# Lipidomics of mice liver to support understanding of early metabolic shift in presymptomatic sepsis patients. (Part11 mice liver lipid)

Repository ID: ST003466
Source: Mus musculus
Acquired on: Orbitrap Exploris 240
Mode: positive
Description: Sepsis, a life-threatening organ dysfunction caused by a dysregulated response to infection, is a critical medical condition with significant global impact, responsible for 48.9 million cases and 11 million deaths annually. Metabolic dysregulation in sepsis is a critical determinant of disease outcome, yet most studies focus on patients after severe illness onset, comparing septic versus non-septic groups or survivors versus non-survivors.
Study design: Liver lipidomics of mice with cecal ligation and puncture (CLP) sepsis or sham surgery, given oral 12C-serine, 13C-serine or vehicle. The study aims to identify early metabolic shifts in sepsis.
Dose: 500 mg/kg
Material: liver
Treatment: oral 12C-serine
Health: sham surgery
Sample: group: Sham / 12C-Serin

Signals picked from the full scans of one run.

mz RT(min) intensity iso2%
718.538 10.18 4.8e6 -
812.616 10.21 3.0e7 14
608.525 10.25 4.1e6 9
1044.203 10.26 1.4e7 95
774.253 10.37 3.6e7 59
862.251 10.41 1.4e7 57
817.193 10.42 9.0e6 64
834.220 10.43 9.7e7 68
1019.217 10.45 4.3e6 -
202.078 10.47 1.4e7 -
999.180 10.47 4.5e6 56
998.182 10.47 4.2e6 -
790.536 10.48 9.3e6 -
1041.337 10.48 8.5e6 -
1040.335 10.48 8.1e6 -
999.426 10.48 5.1e6 50
1020.219 10.48 4.5e6 -
359.029 10.48 4.2e6 -
998.289 10.50 7.9e8 91
768.554 10.50 2.4e8 13
1054.351 10.50 2.7e7 89
999.153 10.50 5.5e6 55
964.251 10.50 4.2e6 -
1042.337 10.51 7.4e6 -
1026.320 10.52 3.4e7 88
663.454 10.53 2.7e7 12
680.480 10.53 1.6e7 13
736.543 10.54 5.9e7 13
723.531 10.54 4.1e6 -
708.512 10.56 2.0e7 13
722.527 10.57 7.7e6 -
685.436 10.57 4.4e6 13
794.569 10.58 5.9e6 -
984.237 10.68 1.1e7 88
634.541 10.89 7.9e6 11
639.496 10.90 8.2e6 10
834.220 10.90 7.5e6 64
655.470 10.91 6.9e6 14
836.616 10.91 4.2e6 -
812.616 10.92 6.9e7 15
744.554 10.92 2.1e7 12
774.601 10.92 4.7e6 15
1044.204 11.16 5.7e6 89
834.220 11.38 2.9e7 68
658.541 11.57 5.4e6 -
663.496 11.58 4.1e6 14
800.616 11.71 4.5e6 13
984.237 12.08 8.4e6 85
684.203 12.25 1.2e7 48
920.329 12.52 6.9e6 73
634.541 12.52 5.3e6 12
639.496 12.52 4.8e6 9
892.298 12.55 1.1e8 73
788.616 12.56 3.4e7 13
908.238 12.64 8.0e6 76
1012.267 12.73 6.2e6 84
1040.299 12.75 4.4e6 90
984.237 13.05 1.7e7 86
1012.268 13.05 5.3e6 -
610.541 13.11 4.3e7 9
615.496 13.11 3.1e7 9
631.470 13.11 1.1e7 14
638.572 13.11 8.3e6 10
652.588 13.11 4.6e6 12
1208.003 13.11 4.3e6 33
774.253 13.14 3.9e7 56
667.177 13.14 1.4e7 49
757.226 13.14 9.5e6 55
268.978 13.17 4.4e6 -
1072.308 13.18 1.4e9 100
1129.371 13.18 8.2e7 63
1128.370 13.18 7.2e7 -
202.078 13.18 2.7e7 -
1094.237 13.18 7.2e6 66
1099.320 13.18 6.3e6 -
359.029 13.18 6.2e6 -
814.632 13.19 2.3e7 12
1114.352 13.19 1.6e7 102
1073.460 13.19 1.0e7 57
1073.429 13.19 8.4e6 55
1038.270 13.19 7.9e6 -
1093.235 13.19 6.2e6 -
299.062 13.19 6.1e6 -
355.070 13.19 5.3e6 -
1037.269 13.19 4.8e6 -
1100.337 13.20 3.7e7 104
968.210 13.20 6.4e6 49
1135.254 13.20 5.1e6 -
203.086 13.20 4.5e6 -
1113.334 13.20 4.3e6 -
984.236 13.21 2.8e7 91
1040.300 13.21 1.9e7 85
1012.267 13.21 7.5e6 96
967.210 13.21 6.4e6 -
848.272 13.22 6.7e7 71
636.556 13.22 4.2e7 -
641.511 13.22 2.3e7 11
657.486 13.22 9.1e6 18
664.587 13.22 4.9e6 -
1058.254 13.22 4.3e6 99
796.585 13.28 4.1e6 35
774.253 13.29 5.6e6 58
908.238 13.36 4.6e6 82
1044.204 13.39 1.8e7 96
1100.267 13.39 9.0e6 97
1134.254 13.40 1.3e7 104
1072.234 13.40 5.0e6 97
1190.316 13.40 4.3e6 -
1194.221 13.41 4.7e6 -
744.206 13.42 7.4e6 53
924.270 13.43 8.1e6 73
786.307 13.48 1.2e7 59
1012.267 13.48 1.1e7 91
1005.166 13.48 4.9e6 -
984.237 13.50 5.8e7 85
1040.298 13.50 1.6e7 96
1026.283 13.50 6.7e6 86
990.185 13.50 6.7e6 59
989.189 13.50 5.6e6 -
1006.167 13.50 5.1e6 60
924.270 13.53 4.9e7 81
952.300 13.54 6.1e6 79
686.572 13.55 4.9e6 15
966.317 13.57 4.0e8 84
1023.381 13.57 1.5e7 64
1022.380 13.57 1.4e7 -
994.348 13.57 1.1e7 79
982.258 13.58 2.1e7 -
1038.320 13.58 5.0e6 -
813.684 13.60 5.2e7 13
835.666 13.60 7.2e6 21
1148.460 13.60 6.4e6 -
203.086 13.60 5.6e6 -
359.029 13.60 5.4e6 30
1187.353 13.60 5.2e6 -
299.062 13.60 5.0e6 -
1146.327 13.62 1.3e9 -
1202.389 13.62 9.3e7 -
1174.356 13.62 3.6e7 108
202.078 13.62 2.5e7 -
1188.369 13.62 1.6e7 87
1148.157 13.62 1.1e7 38
1148.191 13.62 9.7e6 -
1148.494 13.62 9.4e6 -
1112.289 13.62 8.3e6 -
1167.255 13.62 7.1e6 99
355.070 13.62 6.4e6 -
1173.340 13.62 5.6e6 -
268.978 13.62 4.0e6 -
809.651 13.63 4.3e6 -
787.669 13.64 2.9e7 15
924.270 13.65 1.6e7 72
758.222 13.66 3.3e7 59
1134.253 13.66 1.4e7 107
591.496 13.66 1.0e7 9
1191.312 13.66 9.6e6 73
1190.311 13.66 8.0e6 -
816.647 13.66 4.7e6 14
814.284 13.66 4.1e6 67
684.239 13.67 5.4e6 45
742.281 13.69 7.3e6 51
1387.194 13.70 6.5e6 86
1386.193 13.70 4.6e6 -
612.556 13.71 2.5e7 9
617.512 13.71 2.4e7 10
633.486 13.71 8.0e6 14
1212.034 13.71 5.5e6 32
922.291 13.73 5.4e7 -
662.572 13.73 2.2e7 12
667.527 13.73 1.6e7 12
1296.144 13.73 6.0e6 -
683.501 13.73 5.4e6 24
1352.206 13.74 6.3e6 -
952.301 13.76 7.4e6 79
980.333 13.76 6.0e6 83
925.271 13.77 4.1e7 50
638.572 13.77 2.2e7 -
643.527 13.77 1.6e7 9
659.501 13.77 5.9e6 14
620.598 13.81 9.1e6 9
642.580 13.81 6.9e6 10
1086.160 13.83 5.6e6 101
1176.210 13.84 2.4e7 -
1236.177 13.84 2.3e7 -
1076.286 13.84 1.1e7 -
1292.239 13.84 1.1e7 -
1232.273 13.84 9.3e6 -
1264.206 13.84 5.1e6 108
664.588 13.87 5.1e6 25
1026.193 13.88 4.1e7 91
1082.255 13.88 4.0e6 104
646.613 13.90 1.2e7 11
668.595 13.90 8.5e6 11
620.598 13.92 5.0e6 -
1220.346 13.93 9.1e8 -
1276.408 13.93 7.8e7 -
1248.374 13.93 2.1e7 103
202.078 13.93 1.9e7 -
1075.288 13.93 1.4e7 54
1262.387 13.93 1.2e7 109
